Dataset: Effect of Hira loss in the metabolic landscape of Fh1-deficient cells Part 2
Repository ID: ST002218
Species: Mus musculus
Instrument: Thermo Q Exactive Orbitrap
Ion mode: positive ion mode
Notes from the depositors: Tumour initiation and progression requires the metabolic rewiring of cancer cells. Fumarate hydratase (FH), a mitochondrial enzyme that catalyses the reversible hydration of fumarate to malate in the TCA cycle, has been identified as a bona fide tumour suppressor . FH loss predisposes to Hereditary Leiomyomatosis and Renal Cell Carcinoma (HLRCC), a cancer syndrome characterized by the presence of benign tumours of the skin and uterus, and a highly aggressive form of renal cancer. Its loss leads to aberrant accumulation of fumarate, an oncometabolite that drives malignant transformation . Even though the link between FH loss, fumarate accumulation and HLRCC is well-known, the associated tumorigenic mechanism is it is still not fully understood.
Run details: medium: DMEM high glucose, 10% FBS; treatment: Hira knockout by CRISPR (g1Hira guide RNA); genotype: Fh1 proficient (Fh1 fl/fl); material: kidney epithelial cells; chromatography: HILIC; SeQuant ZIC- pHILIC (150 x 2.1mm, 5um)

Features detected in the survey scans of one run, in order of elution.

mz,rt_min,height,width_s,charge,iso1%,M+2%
606.084,13.85,1.3e5,6,-,-,-
780.063,13.85,1.2e5,14,-,-,-
702.898,13.85,9.3e4,20,-,-,-
357.249,13.88,9.2e5,14,1,20,-
154.086,13.90,1.0e5,156,-,-,-
660.055,13.92,9.3e4,13,-,-,-
179.128,13.94,3.5e5,15,2,19,-
710.077,13.94,1.8e5,16,-,-,-
659.979,13.94,1.2e5,11,-,-,-
372.035,14.04,1.6e5,11,-,-,-
202.647,14.04,1.5e5,11,-,-,-
618.324,14.04,1.4e5,6,-,-,-
715.060,14.04,1.4e5,15,-,-,-
243.158,14.07,2.6e5,13,-,-,-
378.248,14.07,9.4e4,89,-,-,-
342.202,14.09,2.1e5,93,-,-,-
404.287,14.09,9.6e4,10,-,-,-
618.073,14.11,2.3e5,14,-,-,-
306.075,14.11,9.3e4,19,-,-,-
505.975,14.13,3.0e5,24,-,-,-
174.124,14.13,1.7e5,14,-,-,-
212.112,14.13,1.6e5,42,-,-,-
212.074,14.13,1.2e5,61,-,-,-
424.102,14.17,1.8e5,9,-,-,-
831.196,14.17,1.4e5,28,-,-,-
779.335,14.19,1.9e5,22,-,-,-
864.057,14.19,1.1e5,11,-,-,-
212.010,14.21,1.7e5,58,-,-,-
73.065,14.21,1.4e5,161,-,-,-
112.051,14.21,1.2e5,40,-,-,-
98.984,14.25,8.5e5,33,-,-,-
212.077,14.28,1.4e5,9,-,-,-
240.925,14.28,1.3e5,37,-,-,-
212.063,14.30,1.9e5,36,-,-,-
299.163,14.36,9.3e4,104,-,-,-
625.005,14.38,2.1e5,10,-,-,-
212.178,14.38,1.4e5,30,-,-,-
603.023,14.40,5.9e5,10,1,20,-
405.009,14.40,4.5e5,10,-,-,-
422.036,14.40,2.3e5,9,-,-,-
